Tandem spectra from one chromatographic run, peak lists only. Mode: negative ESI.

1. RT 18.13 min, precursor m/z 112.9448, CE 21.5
-----
68.994(100)
69.313(3)
-----

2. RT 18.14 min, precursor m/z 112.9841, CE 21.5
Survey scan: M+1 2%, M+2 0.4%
-----
68.994(100)
112.984(10)
-----

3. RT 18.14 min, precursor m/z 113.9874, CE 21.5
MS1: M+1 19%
-----
57.033(3)
68.994(100)
69.998(91)
97.930(12)
111.084(2)
113.988(21)
-----

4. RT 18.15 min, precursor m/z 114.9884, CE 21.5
-----
68.994(27)
97.930(12)
99.924(100)
-----

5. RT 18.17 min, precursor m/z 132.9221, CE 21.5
-----
100.932(6)
115.919(100)
116.919(4)
132.922(20)
-----

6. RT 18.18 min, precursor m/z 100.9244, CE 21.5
-----
95.888(2)
100.924(100)
-----

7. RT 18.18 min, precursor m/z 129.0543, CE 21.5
-----
53.992(67)
85.028(100)
99.924(99)
129.054(68)
-----

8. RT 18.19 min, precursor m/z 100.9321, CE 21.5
-----
70.032(2)
70.037(6)
100.932(100)
-----

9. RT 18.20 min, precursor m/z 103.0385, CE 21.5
-----
57.033(100)
59.049(20)
100.925(15)
103.039(34)
-----

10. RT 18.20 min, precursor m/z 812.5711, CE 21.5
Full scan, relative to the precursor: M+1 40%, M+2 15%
-----
86.015(2)
100.932(14)
115.919(46)
116.928(3)
158.974(100)
238.034(2)
258.916(3)
262.809(2)
279.231(5)
-----

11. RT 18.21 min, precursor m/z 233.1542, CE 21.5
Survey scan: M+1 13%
-----
70.103(14)
83.048(2)
117.160(1)
186.972(1)
200.939(3)
201.940(4)
233.154(100)
-----

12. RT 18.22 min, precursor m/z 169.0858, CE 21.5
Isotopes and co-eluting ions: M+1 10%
-----
70.908(24)
83.048(5)
125.096(100)
169.086(43)
-----

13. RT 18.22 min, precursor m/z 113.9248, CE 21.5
-----
57.033(2)
68.994(100)
69.998(82)
97.930(15)
113.925(100)
-----

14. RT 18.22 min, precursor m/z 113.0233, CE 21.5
-----
68.994(100)
-----

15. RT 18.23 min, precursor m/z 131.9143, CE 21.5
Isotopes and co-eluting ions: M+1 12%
-----
70.648(4)
70.652(7)
99.924(10)
100.932(7)
115.919(100)
-----

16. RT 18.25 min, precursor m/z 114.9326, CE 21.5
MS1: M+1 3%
-----
68.994(27)
97.930(11)
99.924(70)
114.933(100)
-----

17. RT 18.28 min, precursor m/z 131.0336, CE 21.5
-----
85.064(17)
87.044(26)
97.005(10)
99.924(58)
113.925(100)
131.033(11)
-----

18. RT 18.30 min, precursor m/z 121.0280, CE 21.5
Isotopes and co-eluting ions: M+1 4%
-----
70.955(16)
70.958(5)
86.009(3)
100.992(3)
121.028(100)
-----

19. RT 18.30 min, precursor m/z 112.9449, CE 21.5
-----
68.994(100)
-----

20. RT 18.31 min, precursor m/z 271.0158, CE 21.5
-----
59.082(11)
112.984(100)
130.107(15)
-----

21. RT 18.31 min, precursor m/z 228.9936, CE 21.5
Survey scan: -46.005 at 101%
-----
112.984(63)
114.989(16)
182.987(100)
184.865(16)
196.915(89)
-----

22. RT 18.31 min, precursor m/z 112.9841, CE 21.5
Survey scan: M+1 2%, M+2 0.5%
-----
68.994(100)
112.984(10)
-----

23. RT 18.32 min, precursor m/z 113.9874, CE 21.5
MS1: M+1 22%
-----
59.049(3)
68.994(100)
69.998(94)
80.923(2)
97.930(13)
97.935(2)
113.988(16)
-----

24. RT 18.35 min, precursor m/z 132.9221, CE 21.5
-----
100.932(6)
115.919(100)
116.919(5)
132.922(20)
-----

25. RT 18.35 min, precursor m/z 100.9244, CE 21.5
-----
55.030(2)
56.894(2)
59.019(2)
100.924(100)
-----

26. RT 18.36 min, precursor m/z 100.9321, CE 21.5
-----
99.924(33)
100.924(42)
100.932(100)
100.944(14)
-----

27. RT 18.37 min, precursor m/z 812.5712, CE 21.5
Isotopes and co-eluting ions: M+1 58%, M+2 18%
-----
100.932(15)
115.919(38)
158.974(100)
-----

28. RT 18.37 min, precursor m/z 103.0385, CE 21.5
-----
57.033(100)
59.049(14)
100.924(27)
103.038(21)
-----

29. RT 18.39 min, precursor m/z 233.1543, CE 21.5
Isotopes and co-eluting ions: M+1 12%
-----
70.103(15)
83.049(3)
114.922(1)
121.004(1)
178.175(1)
200.939(4)
201.941(2)
233.154(100)
-----

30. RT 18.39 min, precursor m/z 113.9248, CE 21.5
-----
59.049(4)
68.994(100)
69.998(81)
97.930(10)
113.925(93)
-----

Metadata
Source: Solanum lycopersicum
MS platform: Thermo Q Exactive Plus Orbitrap
Sample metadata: method: C30 reversed phase, negative mode; treatment: hypoxia (48 h waterlogging); extract: isopropanol/chloroform/methanol lipid extraction; strain: Moneymaker; material: roots; chromatography: Reversed phase; Thermo Accucore C30 (150 x 2.1mm,2.6um)
Study: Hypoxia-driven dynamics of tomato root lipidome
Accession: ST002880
